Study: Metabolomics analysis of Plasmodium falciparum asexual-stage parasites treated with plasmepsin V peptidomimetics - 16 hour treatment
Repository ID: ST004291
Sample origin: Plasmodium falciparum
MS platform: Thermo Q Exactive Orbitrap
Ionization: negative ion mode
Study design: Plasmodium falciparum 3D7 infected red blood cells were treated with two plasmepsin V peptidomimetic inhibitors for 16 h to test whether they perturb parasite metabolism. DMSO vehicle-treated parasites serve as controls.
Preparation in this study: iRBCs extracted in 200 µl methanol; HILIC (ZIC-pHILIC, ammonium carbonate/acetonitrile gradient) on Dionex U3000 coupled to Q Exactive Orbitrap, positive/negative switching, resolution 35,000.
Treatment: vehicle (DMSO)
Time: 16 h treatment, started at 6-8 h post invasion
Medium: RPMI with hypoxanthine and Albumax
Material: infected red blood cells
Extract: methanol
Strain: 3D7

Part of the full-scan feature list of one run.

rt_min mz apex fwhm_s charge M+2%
4.22 225.113 1.8e5 30 - -
4.22 311.654 1.4e5 5 - -
4.22 247.134 1.3e5 11 - -
4.23 227.129 2.9e5 16 - -
4.23 223.134 1.4e5 8 - -
4.23 151.113 6.2e4 31 - -
4.25 526.291 2.7e5 14 1 -
4.25 318.662 2.4e5 12 2 -
4.25 208.954 1.6e5 14 - -
4.25 346.676 1.3e5 9 - -
4.25 701.531 1.1e5 6 - -
4.26 612.390 3.5e5 19 1 -
4.26 188.957 1.5e5 15 - -
4.26 375.156 1.4e5 12 - -
4.26 785.543 1.1e5 11 - -
4.26 826.516 6.1e4 13 - -
4.26 140.984 5.8e4 5 - -
4.28 572.341 2.1e5 18 - -
4.28 484.328 1.8e5 18 - -
4.28 299.150 1.0e5 16 - -
4.28 760.517 8.9e4 5 - -
4.29 528.309 2.3e5 17 - -
4.29 122.982 9.9e4 11 - -
4.29 691.325 8.9e4 14 - -
4.31 437.267 1.8e5 14 1 -
4.31 791.595 1.6e5 19 - -
4.31 584.260 1.4e5 8 - -
4.31 607.343 1.3e5 6 - -
4.31 571.334 1.1e5 10 - -
4.31 1008.504 8.7e4 17 - -
4.31 763.503 8.0e4 6 - -
4.33 398.328 2.5e5 16 - -
4.33 424.343 2.1e5 9 - -
4.33 404.761 1.9e5 6 - -
4.33 765.579 1.7e5 16 - -
4.33 343.130 1.6e5 17 - -
4.33 368.384 1.5e5 6 2 -
4.33 581.329 1.4e5 11 - -
4.33 459.249 1.4e5 10 - -
4.33 712.303 1.2e5 6 - -
4.33 464.315 1.0e5 22 - -
4.33 297.135 1.0e5 7 - -
4.33 537.508 9.7e4 6 - -
4.33 541.334 9.7e4 6 - -
4.33 359.125 9.6e4 9 - -
4.33 988.538 9.5e4 14 - -
4.33 90.953 6.8e4 12 - -
4.34 604.324 2.4e5 14 1 -
4.34 524.277 1.8e5 12 - -
4.34 341.114 1.6e5 8 - -
4.34 226.181 1.4e5 13 - -
4.34 127.113 1.3e5 6 - -
4.34 197.118 1.2e5 9 - -
4.34 485.265 1.1e5 11 - -
4.34 283.155 1.1e5 7 - -
4.34 522.258 9.4e4 10 - -
4.34 96.969 9.0e4 6 - -
4.34 199.134 8.6e4 6 - -
4.36 666.323 1.5e5 13 - -
4.36 592.315 1.2e5 4 - -
4.36 426.359 1.2e5 7 - -
4.36 219.175 1.1e5 5 - -
4.36 570.380 9.2e4 7 - -
4.36 554.348 8.9e4 12 - -
4.36 463.282 7.3e4 6 - -
4.37 540.331 3.5e5 15 - -
4.37 489.361 1.9e5 14 - -
4.37 476.278 1.8e5 11 - -
4.37 157.087 1.3e5 8 - -
4.37 568.316 1.3e5 10 - -
4.37 606.242 1.2e5 13 - -
4.37 221.118 1.2e5 6 - -
4.37 568.363 1.1e5 11 - -
4.37 474.344 1.1e5 8 - -
4.37 684.273 1.0e5 10 - -
4.37 789.550 1.0e5 9 - -
4.37 529.313 8.7e4 12 - -
4.37 602.308 8.7e4 6 - -
4.39 277.018 2.7e5 10 - -
4.39 606.339 2.6e5 16 - -
4.39 238.108 1.4e5 28 - -
4.39 165.041 1.4e5 15 - -
4.39 435.252 1.4e5 10 - -
4.39 239.140 1.4e5 10 - -
4.39 163.077 1.3e5 13 - -
4.39 688.307 1.2e5 12 - -
4.39 498.261 1.1e5 12 - -
4.39 195.079 1.1e5 5 - -
4.39 858.527 8.8e4 7 - -
4.39 315.098 7.5e4 16 - -
4.40 544.309 3.2e5 18 - -
4.40 690.323 2.5e5 14 - -
4.40 741.518 1.8e5 7 - -
4.40 401.370 1.5e5 5 - -
4.40 351.033 1.0e5 6 - -
4.40 558.244 1.0e5 8 - -
4.40 228.894 8.5e4 10 - -
4.40 228.976 8.1e4 11 - -
4.42 662.291 2.4e5 15 1 -
4.42 409.235 2.1e5 14 - -
4.42 542.346 2.0e5 12 - -
4.42 214.109 1.0e5 9 - -
4.43 640.308 3.6e5 13 1 -
4.43 578.309 2.9e5 16 1 -
4.43 480.309 1.7e5 17 - -
4.43 431.218 1.6e5 14 - -
4.43 474.261 1.1e5 7 - -
4.43 436.283 9.5e4 11 - -
4.43 645.603 9.5e4 19 - -
4.43 848.517 9.5e4 12 - -
4.43 421.161 7.9e4 8 - -
4.43 122.000 6.9e4 29 - -
4.45 192.067 2.8e5 19 - -
4.45 335.101 2.4e5 10 - -
4.45 243.124 1.6e5 15 - -
4.45 457.234 1.5e5 14 - -
4.45 542.309 1.3e5 12 - -
4.45 545.313 1.0e5 15 - -
4.45 100.979 1.0e5 4 - -
4.45 122.958 9.9e4 4 - -
4.45 188.962 7.4e4 7 - -
4.46 271.166 2.9e5 6 - -
4.46 357.083 1.6e5 6 - -
4.46 404.760 1.1e5 4 - -
4.46 222.077 9.8e4 16 - -
4.46 554.310 8.6e4 10 - -
4.48 526.318 2.0e5 12 1 -
4.48 353.112 1.0e5 5 - -
4.49 188.925 1.0e5 8 - -
4.49 927.539 6.9e4 8 - -
4.51 299.104 1.2e5 13 - -
4.51 228.969 9.2e4 13 - -
4.54 167.108 2.1e5 13 - -
4.54 167.071 2.0e5 12 - -
4.54 228.908 1.2e5 8 - -
4.54 268.606 8.2e4 6 - -
4.56 213.113 1.9e5 9 - -
4.56 224.056 1.5e5 17 - -
4.56 102.990 1.1e5 9 - -
4.56 96.970 7.8e4 6 - -
4.57 271.108 2.4e5 7 - -
4.57 210.041 2.0e5 6 - -
4.57 153.092 1.7e5 9 - -
4.57 381.203 1.5e5 9 - -
4.57 215.129 1.1e5 6 - -
4.57 228.160 1.1e5 5 - -
4.57 211.097 9.9e4 5 - -
4.57 165.092 9.9e4 4 - -
4.57 228.894 8.1e4 8 - -
4.59 120.045 2.2e5 6 - -
4.59 194.082 1.7e5 4 - -
4.59 260.590 1.5e5 4 - -
4.60 761.481 3.5e5 5 - -
4.60 196.062 3.2e5 7 - -
4.60 699.481 3.1e5 6 1 -
4.60 127.077 2.8e5 10 - -
4.60 201.113 2.6e5 9 - -
4.60 154.087 2.4e5 5 - -
4.60 240.087 1.9e5 6 - -
4.60 175.097 1.5e5 5 - -
4.60 183.103 1.5e5 4 - -
4.60 241.108 1.5e5 9 - -
4.60 270.098 1.4e5 4 - -
4.60 361.141 1.3e5 4 - -
4.60 185.118 1.2e5 3 - -
4.60 783.464 1.2e5 5 - -
4.60 667.423 1.2e5 11 2 -
4.60 526.223 1.1e5 4 - -
4.62 136.040 3.5e5 6 - -
4.62 187.098 3.5e5 5 - -
4.62 129.056 3.2e5 5 - -
4.62 241.144 3.0e5 5 - -
4.62 639.344 3.0e5 6 1 -
4.62 259.118 2.8e5 4 - -
4.62 557.293 2.7e5 4 - -
4.62 193.051 2.7e5 6 - -
4.62 227.129 2.5e5 6 - -
4.62 198.077 2.3e5 3 - -
4.62 199.098 2.1e5 7 - -
4.62 474.192 2.0e5 4 - -
4.62 260.054 1.7e5 4 - -
4.62 239.092 1.7e5 7 - -
4.62 345.109 1.6e5 6 - -
4.62 159.103 1.6e5 6 - -
4.62 213.077 1.5e5 6 - -
4.62 215.092 1.5e5 5 - -
4.62 272.113 1.5e5 4 - -
4.62 217.108 1.4e5 5 - -
4.62 197.082 1.4e5 4 - -
4.62 261.136 1.3e5 6 - -
4.62 203.092 1.3e5 5 - -
4.62 127.040 7.7e4 6 - -
4.62 237.113 7.6e4 15 - -
4.62 257.139 7.1e4 15 - -
4.62 226.072 7.1e4 7 - -
4.62 227.092 6.9e4 6 - -
4.62 212.093 6.7e4 7 - -
4.62 149.061 5.8e4 7 - -
4.62 342.138 5.8e4 8 - -
4.63 143.071 3.4e5 4 - -
4.63 210.077 3.1e5 4 - -
4.63 173.082 3.1e5 4 - -
4.63 350.040 3.0e5 4 - -
4.63 474.235 2.9e5 4 - -
4.63 226.108 2.0e5 5 - -
4.63 171.066 2.0e5 5 - -
4.63 190.054 1.9e5 6 - -
4.63 170.082 1.6e5 6 - -
4.63 257.151 1.2e5 5 - -
4.63 157.051 9.2e4 11 - -
4.65 224.166 2.4e5 10 - -
4.65 169.098 2.1e5 50 - -
4.65 377.135 1.0e5 6 - -
4.66 146.980 1.5e5 10 - -
4.66 188.962 1.3e5 24 - -
4.66 122.980 8.4e4 11 - -
4.66 864.724 5.8e4 8 - -
4.68 164.035 3.6e5 55 - -
4.68 526.833 2.4e5 22 - -
4.68 188.953 2.3e5 57 - -
4.68 122.958 1.3e5 7 - -
4.68 100.978 9.8e4 4 - -
4.70 167.961 2.3e5 80 - -
4.70 714.509 1.8e5 19 - -
4.70 267.114 1.7e5 18 - -
4.70 695.510 1.5e5 7 - -
4.71 228.975 1.1e5 8 - -
4.71 206.047 1.1e5 6 - -
4.71 328.879 9.3e4 6 - -
4.71 274.926 5.8e4 4 - -
4.73 228.908 2.3e5 123 - -
4.74 188.925 2.3e5 115 - -
4.74 719.765 8.7e4 17 - -
4.76 188.916 1.5e5 34 - -
4.76 122.976 1.4e5 8 - -
4.76 228.913 1.3e5 8 - -
4.76 222.915 1.1e5 6 - -
4.76 228.901 1.0e5 4 - -
4.77 188.972 1.6e5 15 - -
4.77 764.525 1.5e5 17 - -
4.77 707.772 8.4e4 11 - -
4.79 368.884 1.7e5 35 - -
4.79 613.299 1.1e5 9 - -
4.79 752.558 8.0e4 10 - -
4.81 143.035 1.1e5 20 - -
4.81 156.943 1.1e5 10 - -
4.81 359.125 9.6e4 7 - -
4.82 100.979 1.2e5 6 - -
4.84 601.806 1.4e5 13 - -
4.84 736.798 9.2e4 17 - -
4.85 206.959 1.7e5 8 - -
4.85 168.962 1.5e5 19 - -
4.85 122.977 1.4e5 11 - -
4.85 294.938 1.2e5 27 - -
4.85 290.029 8.7e4 12 - -
4.87 185.971 2.8e5 109 - -
4.87 124.972 2.0e5 74 - -
4.88 652.816 9.6e4 8 - -
4.90 163.964 1.4e5 16 - -
4.90 164.964 1.2e5 8 - -
4.90 228.895 1.1e5 10 - -
4.90 871.658 9.0e4 8 - -
4.91 122.958 1.5e5 38 - -
4.91 764.572 1.2e5 8 - -
4.91 250.036 1.0e5 26 - -
4.91 158.061 9.5e4 8 - -
4.93 208.954 2.2e5 112 - -
4.95 142.982 9.6e4 24 - -
4.95 270.929 8.4e4 16 - -
4.96 145.979 1.8e5 75 - -
4.96 508.836 1.1e5 13 - -
4.96 780.760 1.0e5 12 - -
4.98 123.902 1.6e5 35 - -
4.98 950.690 1.1e5 8 - -
4.98 506.793 5.9e4 77 - -
4.99 228.901 1.3e5 9 - -
5.01 652.790 1.2e5 9 - -
5.01 758.777 1.1e5 9 - -
5.01 354.053 1.0e5 18 - -
5.01 379.889 1.0e5 12 - -
5.01 886.728 8.8e4 11 - -
5.03 683.442 1.6e5 13 - -
5.03 473.859 1.2e5 11 - -
5.03 745.558 9.2e4 8 - -
5.03 842.557 8.4e4 9 - -
5.04 114.936 1.4e5 6 - -
5.04 547.828 8.5e4 25 - -
5.04 163.994 7.7e4 11 - -
5.06 537.832 2.0e5 16 - -
5.06 707.770 1.3e5 8 - -
5.06 188.906 1.2e5 14 - -
5.06 694.810 1.0e5 20 - -
5.06 125.900 9.4e4 6 - -
5.06 116.934 8.6e4 20 - -
5.07 94.981 2.8e5 88 - -
5.07 314.918 1.6e5 74 - -
5.07 736.798 1.2e5 6 - -
5.07 485.854 1.1e5 21 - -
5.07 227.202 9.1e4 8 - -
5.07 334.918 7.3e4 10 - -
5.09 871.657 8.8e4 11 - -
5.10 186.972 2.0e5 49 - -
5.10 1003.670 1.0e5 8 - -
5.12 228.913 1.5e5 18 - -
5.12 674.798 1.2e5 28 - -
5.12 325.904 9.1e4 19 - -
5.14 683.441 1.8e5 20 - -
5.14 102.990 1.4e5 43 - -
5.14 495.841 1.1e5 18 - -
5.14 769.772 8.9e4 10 - -
5.15 146.980 1.3e5 43 - -
5.15 855.729 1.0e5 18 - -
5.17 442.864 1.9e5 97 - -
5.17 312.011 1.1e5 9 - -
5.17 269.928 9.8e4 13 - -
5.17 705.798 8.7e4 9 - -
5.17 486.855 7.9e4 20 - -
5.18 732.094 1.5e5 12 - -
5.18 749.764 9.8e4 14 - -
5.18 100.973 8.8e4 21 - -
5.20 100.992 9.5e4 6 - -
5.22 789.407 2.1e5 9 - -
5.22 303.909 1.4e5 10 - -
5.22 515.850 1.2e5 12 - -
5.22 116.934 7.6e4 7 - -
5.23 348.888 2.9e5 44 - -
5.23 778.578 1.4e5 4 - -
5.23 767.417 1.3e5 11 - -
5.25 402.872 3.1e5 110 - -
5.25 172.040 2.5e5 106 - -
5.25 188.967 2.0e5 8 - -
5.25 228.969 1.5e5 21 - -
5.25 273.925 1.3e5 22 - -
5.25 122.981 1.1e5 4 - -
5.25 864.732 8.2e4 10 - -
5.25 100.997 7.6e4 16 - -
5.26 719.765 1.0e5 12 - -
5.26 548.826 9.2e4 8 - -
5.26 580.314 8.4e4 7 - -
5.26 377.983 8.1e4 13 - -
5.26 91.639 8.0e4 24 - -
5.28 739.262 1.1e5 24 - -
5.28 895.368 9.5e4 9 - -
5.28 116.934 8.3e4 8 - -
5.28 772.247 8.3e4 6 - -
5.28 825.228 7.9e4 12 - -
5.31 368.384 2.8e5 167 - -
5.31 188.962 1.3e5 27 - -
5.31 100.975 7.7e4 8 - -
5.33 228.913 1.1e5 37 - -
5.36 294.938 1.2e5 32 - -
5.37 800.771 8.6e4 13 - -
5.39 295.406 2.4e5 42 - -
5.39 950.691 1.5e5 12 - -
5.39 728.561 9.3e4 8 - -
5.40 122.984 1.5e5 11 - -
5.42 860.048 1.2e5 11 - -
5.42 758.765 1.2e5 11 - -
5.42 560.317 8.7e4 9 - -
5.44 648.118 9.1e4 7 - -
5.44 100.002 8.9e4 8 - -
5.45 557.842 1.4e5 6 - -
5.45 294.869 1.3e5 30 - -
5.45 228.901 1.0e5 19 - -
5.47 614.802 1.4e5 9 - -
5.47 485.853 1.2e5 4 - -
5.47 524.869 1.1e5 6 - -
5.47 871.658 9.8e4 19 - -
5.47 743.544 9.8e4 15 - -
5.47 91.639 9.2e4 28 - -
5.47 420.878 7.5e4 10 - -
5.47 772.247 7.3e4 10 - -
5.47 1116.640 7.0e4 8 - -
5.48 188.973 1.6e5 23 - -
5.48 1001.333 1.1e5 10 - -
5.50 802.742 3.0e5 120 - -
5.50 441.864 2.2e5 109 - -
5.50 613.300 9.3e4 6 - -
5.50 800.507 8.7e4 6 - -
5.53 141.982 1.1e5 19 - -
5.56 122.976 1.4e5 7 - -
5.56 548.826 8.3e4 13 - -
5.56 811.766 7.1e4 12 - -
5.58 813.736 1.2e5 5 - -
5.58 836.546 9.0e4 19 - -
5.58 652.819 6.1e4 17 - -
5.60 401.370 3.1e5 172 - -
5.60 601.806 1.8e5 16 - -
5.60 780.761 1.2e5 8 - -
5.60 864.724 1.0e5 11 - -
5.60 1089.637 7.5e4 17 - -
5.61 795.562 9.5e4 15 - -
5.61 686.279 8.6e4 8 - -
5.63 188.911 1.7e5 35 - -
5.63 228.893 1.6e5 11 - -
5.63 957.655 1.1e5 9 - -
5.63 122.953 1.1e5 25 - -
5.63 100.998 9.9e4 8 - -
5.63 100.975 9.0e4 6 - -
5.64 138.056 2.3e5 11 - -
